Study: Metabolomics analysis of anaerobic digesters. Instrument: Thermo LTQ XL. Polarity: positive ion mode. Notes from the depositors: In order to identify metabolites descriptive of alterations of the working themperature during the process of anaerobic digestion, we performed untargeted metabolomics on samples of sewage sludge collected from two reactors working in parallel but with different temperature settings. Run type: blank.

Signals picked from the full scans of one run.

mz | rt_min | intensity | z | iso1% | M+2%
239.149 | 1.91 | 1.9e4 | - | - | -
286.128 | 1.91 | 5.5e3 | - | - | -
79.029 | 1.91 | 4.7e3 | - | - | -
286.100 | 1.93 | 5.4e3 | - | - | -
206.024 | 1.93 | 5.1e3 | - | - | -
634.450 | 1.93 | 4.9e3 | - | - | -
331.339 | 1.93 | 4.9e3 | - | - | -
391.224 | 1.94 | 6.9e3 | - | - | -
512.415 | 1.96 | 6.8e3 | - | - | -
95.060 | 1.96 | 6.8e3 | - | - | -
325.069 | 1.99 | 7.5e3 | - | - | -
286.096 | 2.00 | 5.1e3 | - | - | -
269.102 | 2.00 | 4.6e3 | - | - | -
96.921 | 2.02 | 1.4e4 | - | - | -
239.106 | 2.02 | 5.5e3 | - | - | -
123.940 | 2.02 | 5.0e3 | - | - | -
112.896 | 2.03 | 2.7e4 | - | - | -
88.075 | 2.07 | 2.9e5 | - | - | -
217.105 | 2.07 | 4.5e3 | - | - | -
112.895 | 2.08 | 3.6e4 | - | - | -
105.042 | 2.08 | 2.3e4 | - | - | -
124.087 | 2.08 | 1.0e4 | - | - | -
206.024 | 2.08 | 7.6e3 | - | - | -
113.045 | 2.08 | 5.3e3 | - | - | -
396.173 | 2.08 | 4.5e3 | - | - | -
268.103 | 2.10 | 2.2e4 | - | - | -
479.277 | 2.10 | 5.9e3 | - | - | -
81.044 | 2.11 | 8.2e3 | - | - | -
98.918 | 2.11 | 6.1e3 | - | - | -
136.061 | 2.11 | 4.9e3 | - | - | -
144.982 | 2.14 | 3.1e4 | - | - | -
325.073 | 2.14 | 2.1e4 | - | - | -
547.403 | 2.14 | 6.8e3 | - | - | -
89.079 | 2.14 | 6.7e3 | - | - | -
408.368 | 2.17 | 6.6e3 | - | - | -
59.061 | 2.19 | 5.8e3 | - | - | -
164.110 | 2.22 | 2.9e5 | - | - | -
114.893 | 2.22 | 8.5e3 | - | - | -
286.108 | 2.25 | 2.2e4 | - | - | -
286.098 | 2.25 | 7.4e3 | - | - | -
164.107 | 2.25 | 4.5e3 | - | - | -
419.277 | 2.25 | 4.4e3 | - | - | -
88.075 | 2.27 | 3.1e5 | - | - | -
438.378 | 2.27 | 1.4e4 | 1 | 24 | -
394.352 | 2.27 | 1.2e4 | - | - | -
227.127 | 2.27 | 7.4e3 | - | - | -
711.070 | 2.27 | 6.9e3 | - | - | -
158.153 | 2.27 | 5.9e3 | - | - | -
329.324 | 2.27 | 5.5e3 | - | - | -
251.185 | 2.27 | 5.4e3 | - | - | -
83.060 | 2.28 | 2.0e4 | - | - | -
300.201 | 2.28 | 9.8e3 | - | - | -
326.068 | 2.30 | 1.7e4 | - | - | -
165.113 | 2.30 | 1.3e4 | - | - | -
129.076 | 2.30 | 4.7e3 | - | - | -
104.992 | 2.31 | 1.8e4 | - | - | -
482.404 | 2.31 | 1.3e4 | - | - | -
89.079 | 2.31 | 8.7e3 | - | - | -
100.112 | 2.31 | 7.3e3 | - | - | -
172.133 | 2.33 | 5.9e3 | - | - | -
89.071 | 2.35 | 5.8e3 | - | - | -
88.075 | 2.36 | 2.6e5 | - | - | -
380.337 | 2.36 | 5.9e3 | - | - | -
354.285 | 2.36 | 5.2e3 | - | - | -
172.152 | 2.36 | 5.2e3 | - | - | -
120.966 | 2.38 | 1.5e4 | - | - | -
88.075 | 2.39 | 2.8e5 | - | - | -
286.128 | 2.39 | 5.4e3 | - | - | -
252.019 | 2.39 | 5.0e3 | - | - | -
114.893 | 2.42 | 1.0e4 | - | - | -
570.457 | 2.42 | 5.3e3 | - | - | -
567.329 | 2.42 | 5.3e3 | - | - | -
182.948 | 2.44 | 2.2e4 | - | - | -
104.992 | 2.44 | 1.9e4 | - | - | -
65.019 | 2.44 | 1.0e4 | - | - | -
198.922 | 2.44 | 9.8e3 | - | - | -
152.959 | 2.45 | 1.4e4 | - | - | -
523.302 | 2.47 | 1.0e4 | - | - | -
609.177 | 2.47 | 8.0e3 | - | - | -
408.368 | 2.47 | 6.2e3 | - | - | -
124.087 | 2.47 | 5.4e3 | - | - | -
370.295 | 2.49 | 3.2e4 | - | - | -
452.394 | 2.49 | 9.0e3 | - | - | -
166.097 | 2.49 | 6.2e3 | - | - | -
375.250 | 2.50 | 5.2e3 | - | - | -
83.060 | 2.52 | 2.1e4 | - | - | -
325.072 | 2.52 | 1.7e4 | - | - | -
286.108 | 2.53 | 1.4e4 | - | - | -
364.341 | 2.53 | 4.8e3 | - | - | -
309.098 | 2.53 | 4.5e3 | - | - | -
88.075 | 2.55 | 3.0e5 | - | - | -
289.113 | 2.55 | 7.4e3 | - | - | -
435.250 | 2.55 | 6.7e3 | - | - | -
243.287 | 2.56 | 6.2e3 | - | - | -
283.175 | 2.58 | 4.7e3 | - | - | -
591.428 | 2.58 | 4.7e3 | - | - | -
459.350 | 2.59 | 7.7e3 | - | - | -
634.452 | 2.59 | 6.1e3 | - | - | -
79.029 | 2.61 | 7.2e3 | - | - | -
83.060 | 2.62 | 2.6e4 | - | - | -
